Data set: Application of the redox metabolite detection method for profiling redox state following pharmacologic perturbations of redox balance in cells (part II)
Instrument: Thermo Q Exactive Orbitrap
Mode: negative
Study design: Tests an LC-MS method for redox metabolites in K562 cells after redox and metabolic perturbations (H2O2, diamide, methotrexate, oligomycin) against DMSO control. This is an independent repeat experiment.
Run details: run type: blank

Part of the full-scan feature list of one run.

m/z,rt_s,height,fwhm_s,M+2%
239.929,539,1.8e4,12,-
370.862,539,1.7e4,21,-
423.222,539,1.6e4,9,-
268.918,539,1.5e4,4,-
168.030,539,1.5e4,11,-
354.891,539,1.5e4,11,-
264.901,539,1.4e4,11,-
236.174,539,1.4e4,11,-
158.082,539,1.3e4,15,-
235.181,539,1.3e4,15,-
410.885,541,2.6e4,5,-
166.015,541,2.5e4,17,-
238.889,541,2.4e4,20,-
295.907,541,1.9e4,7,-
336.889,541,1.8e4,17,-
305.922,543,2.5e4,17,-
207.103,543,2.4e4,11,-
173.978,543,2.2e4,13,-
287.924,543,2.2e4,4,-
126.031,543,2.1e4,37,-
259.920,543,1.6e4,13,-
229.072,543,1.5e4,8,-
255.901,543,1.4e4,14,-
427.307,543,1.3e4,7,-
265.910,543,1.3e4,7,-
362.912,543,1.3e4,9,-
348.875,544,1.3e4,10,-
103.040,546,2.7e4,31,-
99.045,546,2.4e4,20,-
310.964,546,2.3e4,7,-
124.040,546,2.2e4,15,-
376.861,546,1.8e4,4,-
213.143,546,1.7e4,9,-
223.077,546,1.7e4,9,-
440.008,546,1.6e4,13,-
205.000,546,1.5e4,11,-
410.825,546,1.3e4,7,-
524.830,546,1.3e4,11,-
215.056,548,2.9e4,9,-
127.040,548,2.6e4,20,-
198.955,548,2.4e4,33,-
297.886,548,2.4e4,7,-
235.905,548,2.4e4,9,-
309.174,548,2.1e4,4,-
164.036,548,2.0e4,9,-
309.893,548,1.9e4,7,-
297.244,548,1.9e4,13,-
581.265,548,1.9e4,9,-
120.972,548,1.7e4,9,-
141.056,548,1.5e4,9,-
306.985,548,1.4e4,15,-
251.016,548,1.3e4,13,-
353.876,550,2.3e4,9,-
173.118,550,1.7e4,13,-
245.039,550,1.5e4,7,-
347.879,550,1.4e4,11,-
304.861,550,1.4e4,4,-
381.204,550,1.4e4,5,-
251.165,550,1.3e4,11,-
255.901,552,3.0e4,5,-
136.040,552,2.8e4,44,-
314.900,552,2.2e4,9,-
291.895,552,1.9e4,4,-
476.857,552,1.9e4,9,-
145.087,552,1.7e4,13,-
262.153,552,1.6e4,15,-
262.145,552,1.6e4,4,-
165.025,554,3.0e4,9,-
124.007,554,2.7e4,9,-
227.072,554,2.6e4,15,-
249.171,554,2.2e4,20,-
322.863,554,1.8e4,31,-
227.129,554,1.7e4,9,-
260.129,554,1.6e4,9,-
223.925,554,1.5e4,8,-
431.031,554,1.5e4,9,-
350.957,554,1.4e4,7,-
426.862,554,1.3e4,15,-
226.181,554,1.3e4,12,-
346.845,554,1.3e4,9,-
146.966,556,2.1e4,13,-
245.039,556,1.7e4,7,-
109.041,556,1.7e4,11,-
236.174,556,1.5e4,17,-
179.989,556,1.5e4,13,-
250.921,556,1.3e4,9,-
198.990,559,2.9e4,22,-
114.056,559,2.5e4,33,-
116.072,559,2.3e4,46,-
141.056,559,2.2e4,9,-
175.061,559,2.1e4,20,-
314.886,559,1.9e4,15,-
348.875,559,1.7e4,8,-
346.888,559,1.6e4,9,-
427.307,559,1.4e4,15,-
322.885,559,1.4e4,4,-
433.028,559,1.4e4,9,-
414.847,559,1.4e4,11,-
261.132,559,1.3e4,7,-
330.913,559,1.3e4,9,-
298.914,560,1.6e4,15,-
282.904,561,2.4e4,6,-
332.959,561,2.4e4,6,-
112.040,561,2.1e4,20,-
135.945,561,1.9e4,13,-
151.077,561,1.9e4,15,-
96.989,561,1.8e4,9,-
464.991,561,1.8e4,17,-
247.171,561,1.5e4,7,-
262.145,561,1.5e4,11,-
312.915,563,2.9e4,4,-
406.903,563,2.9e4,17,-
99.045,563,2.6e4,20,-
156.955,563,2.4e4,15,-
189.077,563,2.0e4,17,-
260.129,563,1.7e4,7,-
333.881,563,1.7e4,9,-
248.934,563,1.4e4,13,-
492.872,563,1.4e4,4,-
376.861,563,1.4e4,15,-
166.041,565,2.0e4,22,-
299.044,565,1.9e4,4,-
362.877,565,1.8e4,7,-
240.023,565,1.6e4,9,-
225.150,565,1.3e4,11,-
280.898,567,2.5e4,7,-
297.244,567,2.2e4,8,-
281.907,567,2.1e4,6,-
177.129,567,1.9e4,11,-
93.019,567,1.9e4,9,-
203.056,567,1.8e4,9,-
313.931,567,1.8e4,13,-
247.171,567,1.3e4,7,-
134.973,570,2.5e4,26,-
164.036,570,2.5e4,20,-
258.921,570,2.5e4,53,-
264.908,570,2.2e4,11,-
74.025,570,2.1e4,22,-
93.018,570,2.0e4,31,-
378.887,570,1.7e4,9,-
251.165,570,1.6e4,9,-
203.929,572,2.8e4,13,-
211.134,572,2.6e4,24,-
127.040,572,2.2e4,9,-
170.102,572,2.1e4,13,-
306.985,572,2.0e4,11,-
295.138,572,2.0e4,13,-
312.914,572,2.0e4,9,-
119.035,572,1.9e4,9,-
146.966,572,1.9e4,15,-
125.061,572,1.7e4,11,-
190.919,572,1.6e4,15,-
287.924,572,1.5e4,11,-
259.920,574,2.5e4,17,-
88.040,574,2.1e4,11,-
78.959,574,2.1e4,11,-
249.171,574,1.9e4,15,-
223.077,574,1.6e4,15,-
236.174,574,1.5e4,15,-
116.035,576,2.6e4,15,-
166.041,576,2.1e4,13,-
120.997,576,2.1e4,28,-
261.132,576,1.7e4,11,-
105.056,576,1.6e4,20,-
306.885,576,1.4e4,9,-
250.153,578,3.0e4,10,-
280.898,578,2.8e4,11,-
353.896,578,2.2e4,17,-
282.904,578,2.1e4,12,-
333.880,578,2.0e4,7,-
362.911,578,2.0e4,15,-
262.153,578,1.5e4,7,-
199.098,580,2.8e4,103,-
265.164,580,2.6e4,14,-
227.129,580,2.0e4,22,-
153.042,580,1.8e4,9,-
156.067,580,1.7e4,11,-
109.041,580,1.7e4,17,-
168.030,580,1.5e4,9,-
346.888,580,1.5e4,11,-
320.897,583,3.0e4,12,-
134.865,583,2.9e4,11,-
136.041,583,2.8e4,20,-
166.016,583,2.5e4,15,-
159.103,583,2.4e4,13,-
287.924,583,2.3e4,7,-
192.920,583,2.1e4,13,-
172.971,583,2.0e4,9,-
310.964,583,2.0e4,13,-
229.072,583,2.0e4,10,-
440.861,583,2.0e4,37,-
298.047,583,1.8e4,9,-
198.990,583,1.8e4,11,-
413.850,583,1.7e4,9,-
524.830,583,1.5e4,31,-
221.082,583,1.5e4,9,-
410.826,583,1.4e4,7,-
304.861,583,1.4e4,11,-
372.859,583,1.4e4,11,-
155.072,585,2.4e4,17,-
